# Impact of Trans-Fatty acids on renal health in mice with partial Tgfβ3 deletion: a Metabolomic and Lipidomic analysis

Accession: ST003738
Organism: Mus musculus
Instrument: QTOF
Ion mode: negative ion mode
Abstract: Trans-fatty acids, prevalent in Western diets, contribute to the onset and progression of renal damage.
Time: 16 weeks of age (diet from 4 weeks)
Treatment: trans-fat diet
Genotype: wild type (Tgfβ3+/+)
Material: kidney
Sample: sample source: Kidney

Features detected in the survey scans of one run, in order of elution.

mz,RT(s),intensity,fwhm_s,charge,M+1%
848.554,876,2.0e3,33,-,-
898.563,876,1.4e3,37,-,-
907.446,876,1.0e3,27,-,-
830.505,877,2.9e3,35,1,48
954.442,878,1.7e3,32,-,-
953.441,878,1.5e3,33,-,-
150.009,878,1.0e3,112,-,-
331.983,878,9.7e2,55,-,-
1014.038,879,1.2e3,10,1,68
991.036,880,2.9e3,11,2,109
1005.521,880,1.9e3,37,-,-
769.543,880,1.6e3,55,-,-
236.950,880,1.2e3,53,-,-
818.547,880,1.2e3,33,-,-
1015.535,880,1.1e3,5,-,-
964.547,881,1.9e3,35,-,-
977.515,881,1.3e3,51,-,-
74.991,881,1.0e3,36,-,-
846.436,882,1.9e3,25,-,-
892.444,883,2.3e3,13,1,42
108.989,883,1.2e3,37,-,-
1042.490,883,1.0e3,26,-,-
1044.498,883,1.0e3,16,-,-
980.936,884,2.5e3,376,-,-
1045.935,884,1.8e3,224,-,-
1029.521,884,1.7e3,41,1,75
998.505,884,1.7e3,38,1,73
1006.521,884,1.5e3,70,-,-
882.487,884,1.4e3,16,-,-
976.501,884,1.4e3,63,-,-
856.587,884,1.1e3,29,-,-
847.441,885,1.4e3,26,-,-
891.437,886,1.6e3,17,-,-
460.001,886,1.2e3,48,-,-
376.928,886,1.1e3,167,-,-
883.512,886,1.0e3,17,-,-
1000.510,887,1.3e3,59,1,73
989.547,887,1.1e3,35,-,-
842.548,887,1.1e3,37,-,-
114.949,887,1.1e3,84,-,-
1066.490,887,1.0e3,27,-,-
796.532,889,1.4e3,34,-,-
759.561,889,1.0e3,26,-,-
816.573,890,2.5e3,34,-,-
447.977,890,1.0e3,13,-,-
988.547,891,2.0e3,31,-,-
1022.518,891,1.2e3,26,-,-
188.948,891,1.0e3,24,-,-
880.536,891,9.8e2,26,-,-
868.441,892,3.2e3,17,1,55
986.485,892,1.7e3,23,1,84
1030.470,892,1.5e3,22,1,72
984.474,893,2.2e3,13,-,-
858.492,893,2.1e3,14,1,54
1053.462,893,1.4e3,23,1,64
1052.456,893,1.1e3,23,-,-
867.435,894,2.6e3,15,-,-
817.577,894,1.2e3,27,-,-
985.474,895,3.2e3,18,-,-
936.433,895,1.4e3,18,-,-
1015.521,895,1.3e3,29,-,-
852.478,895,1.0e3,12,-,-
840.580,896,2.1e3,26,1,56
1021.519,897,2.0e3,21,-,-
1016.503,897,1.5e3,25,1,56
797.529,897,1.1e3,30,-,-
1014.533,898,1.7e3,53,-,-
786.561,899,1.4e3,38,1,64
972.553,900,2.5e3,29,1,62
164.930,900,1.1e3,29,-,-
966.537,901,1.5e3,41,-,-
1050.502,901,1.4e3,36,1,60
983.521,902,2.2e3,32,-,-
984.504,902,1.5e3,30,-,-
123.005,902,1.2e3,121,-,-
829.095,903,2.5e3,40,-,-
1018.493,903,1.7e3,32,1,60
967.535,903,1.6e3,33,-,-
950.505,904,3.1e3,34,-,-
1013.529,904,2.4e3,31,-,-
761.517,904,2.3e3,31,-,-
794.549,904,2.1e3,41,1,65
857.556,904,1.0e3,14,-,-
824.578,904,1.0e3,26,-,-
906.572,905,2.2e3,37,-,-
187.941,906,1.2e3,31,-,-
935.531,906,1.0e3,11,-,-
86.954,906,9.8e2,11,-,-
981.523,907,3.4e3,31,-,-
951.508,907,1.7e3,33,-,-
821.558,907,1.4e3,37,-,-
126.936,907,1.3e3,126,-,-
534.019,907,9.9e2,46,-,-
745.555,908,2.3e3,50,-,-
1002.514,908,1.2e3,40,-,-
1036.147,909,1.0e3,25,-,-
241.058,910,1.4e3,303,-,-
985.454,910,1.4e3,20,-,-
882.608,910,1.1e3,25,-,-
952.505,911,1.8e3,40,-,-
934.524,911,1.5e3,27,-,-
1009.542,911,1.3e3,45,1,58
1004.687,912,1.4e3,13,1,57
968.102,913,1.2e3,60,-,-
447.978,913,1.1e3,29,-,-
988.456,913,9.8e2,21,-,-
822.562,914,1.0e3,22,-,-
1140.760,915,1.2e3,10,1,71
751.458,915,1.1e3,26,-,-
201.897,915,1.1e3,31,-,-
431.977,916,1.4e3,133,-,-
340.985,916,1.1e3,27,-,-
821.637,916,1.0e3,13,-,-
709.462,917,1.8e3,12,1,56
903.480,917,1.5e3,20,-,-
770.382,917,1.4e3,21,1,53
910.502,917,1.1e3,7,-,-
327.184,917,1.0e3,133,-,-
989.525,917,9.9e2,19,-,-
1054.436,917,9.9e2,20,-,-
780.411,918,1.4e3,23,-,-
243.890,918,1.1e3,58,-,-
986.450,919,2.1e3,19,1,59
976.494,919,1.5e3,20,-,-
921.480,919,1.3e3,23,-,-
166.866,919,1.2e3,63,-,-
842.524,920,2.5e3,20,-,-
1004.044,920,1.5e3,16,2,114
99.945,920,1.2e3,10,-,-
919.462,921,2.6e3,26,1,70
909.511,921,2.1e3,21,-,-
254.935,921,1.3e3,27,-,-
872.457,921,1.2e3,19,-,-
295.992,922,1.2e3,49,-,-
870.524,922,1.0e3,11,-,-
970.481,922,9.7e2,20,-,-
1037.147,923,9.8e2,24,-,-
674.512,924,1.7e3,13,-,-
137.899,924,1.4e3,33,-,-
928.563,924,1.3e3,22,-,-
1004.455,924,1.1e3,22,1,63
896.552,925,1.2e3,9,-,-
936.468,926,3.1e3,20,1,42
935.466,926,2.3e3,18,-,-
926.510,926,1.9e3,38,1,58
962.450,926,1.9e3,22,-,-
961.446,926,1.2e3,26,-,-
442.973,926,1.1e3,157,-,-
884.503,927,2.9e3,22,-,-
1030.703,927,1.2e3,11,1,64
161.894,927,1.0e3,52,-,-
869.449,927,1.0e3,6,-,-
930.582,928,3.6e3,28,1,51
392.976,928,1.4e3,227,-,-
946.492,928,1.0e3,20,-,-
797.534,929,1.1e3,46,-,-
910.458,930,3.3e3,39,-,-
955.544,930,1.3e3,24,-,-
890.469,930,1.2e3,13,1,66
893.452,931,3.6e3,22,-,-
955.454,931,3.4e3,37,1,76
946.576,931,2.5e3,28,1,62
1023.441,931,1.6e3,39,1,79
941.475,931,1.3e3,40,-,-
890.560,931,1.2e3,27,-,-
978.446,931,1.2e3,37,-,-
225.007,932,1.5e3,13,-,-
951.460,932,1.0e3,27,-,-
882.511,933,1.1e3,21,-,-
888.467,934,2.9e3,18,1,48
830.947,934,2.3e3,123,-,-
887.462,934,2.3e3,20,-,-
909.455,934,1.8e3,35,-,-
900.506,935,3.0e3,36,-,-
880.519,935,1.8e3,20,-,-
1047.436,935,1.2e3,42,-,-
903.442,935,1.2e3,14,1,78
933.458,935,1.0e3,28,-,-
914.531,936,3.1e3,17,1,56
928.514,936,2.2e3,18,-,-
902.598,936,1.1e3,30,-,-
866.596,936,9.8e2,23,-,-
965.486,937,1.3e3,22,1,58
851.515,937,1.2e3,15,1,74
957.469,937,1.2e3,17,-,-
979.450,938,3.6e3,25,-,-
953.473,938,3.1e3,19,1,73
970.500,938,2.4e3,26,-,-
902.440,938,2.3e3,15,-,-
943.486,938,2.1e3,20,1,67
901.509,938,2.0e3,29,-,-
925.508,938,1.3e3,20,-,-
867.466,938,1.3e3,20,1,64
1026.454,938,1.1e3,25,-,-
1048.441,939,2.0e3,32,-,-
303.233,939,1.8e3,20,-,-
874.513,939,1.2e3,14,-,-
948.508,939,1.2e3,22,1,77
901.433,939,1.1e3,12,-,-
929.509,940,2.3e3,16,1,54
